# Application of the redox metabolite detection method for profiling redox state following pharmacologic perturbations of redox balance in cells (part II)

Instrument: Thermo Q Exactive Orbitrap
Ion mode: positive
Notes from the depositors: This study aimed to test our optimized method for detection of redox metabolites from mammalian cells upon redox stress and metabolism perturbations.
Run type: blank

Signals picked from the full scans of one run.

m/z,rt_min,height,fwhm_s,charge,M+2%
554.176,0.36,1.1e5,13,-,-
376.357,0.36,1.1e5,33,-,-
141.122,0.36,1.1e5,42,-,-
332.243,0.36,1.0e5,28,-,-
400.378,0.36,9.9e4,18,-,-
208.155,0.36,9.6e4,40,-,-
228.269,0.36,9.5e4,16,-,-
678.478,0.36,9.2e4,21,-,-
127.073,0.36,9.2e4,12,-,-
160.097,0.36,9.0e4,16,-,-
199.133,0.36,9.0e4,19,-,-
383.218,0.36,8.0e4,18,-,-
319.284,0.36,8.0e4,9,-,-
136.076,0.36,7.6e4,33,-,-
644.494,0.39,1.7e5,27,-,-
567.923,0.39,1.1e5,25,-,-
240.232,0.39,1.0e5,27,-,-
330.264,0.39,1.0e5,24,-,-
464.394,0.39,1.0e5,28,-,-
328.233,0.39,1.0e5,13,-,-
702.536,0.39,1.0e5,39,-,-
213.160,0.39,8.5e4,42,-,-
266.183,0.39,8.2e4,21,-,-
91.054,0.39,7.5e4,25,-,-
169.097,0.39,7.1e4,10,-,-
540.448,0.41,1.6e5,33,-,-
235.913,0.41,1.4e5,45,-,-
193.159,0.41,1.0e5,19,-,-
242.284,0.41,9.6e4,48,-,-
105.954,0.44,7.4e4,40,-,-
127.074,0.46,9.8e4,33,-,-
158.118,0.46,8.4e4,36,-,-
163.112,0.49,8.2e4,10,-,-
312.362,0.51,1.2e5,25,-,-
522.339,0.51,1.2e5,21,-,-
137.096,0.51,9.3e4,34,-,-
168.113,0.51,8.7e4,24,-,-
166.086,0.51,8.5e4,7,-,-
128.071,0.51,7.9e4,15,-,-
376.060,0.51,7.9e4,33,-,-
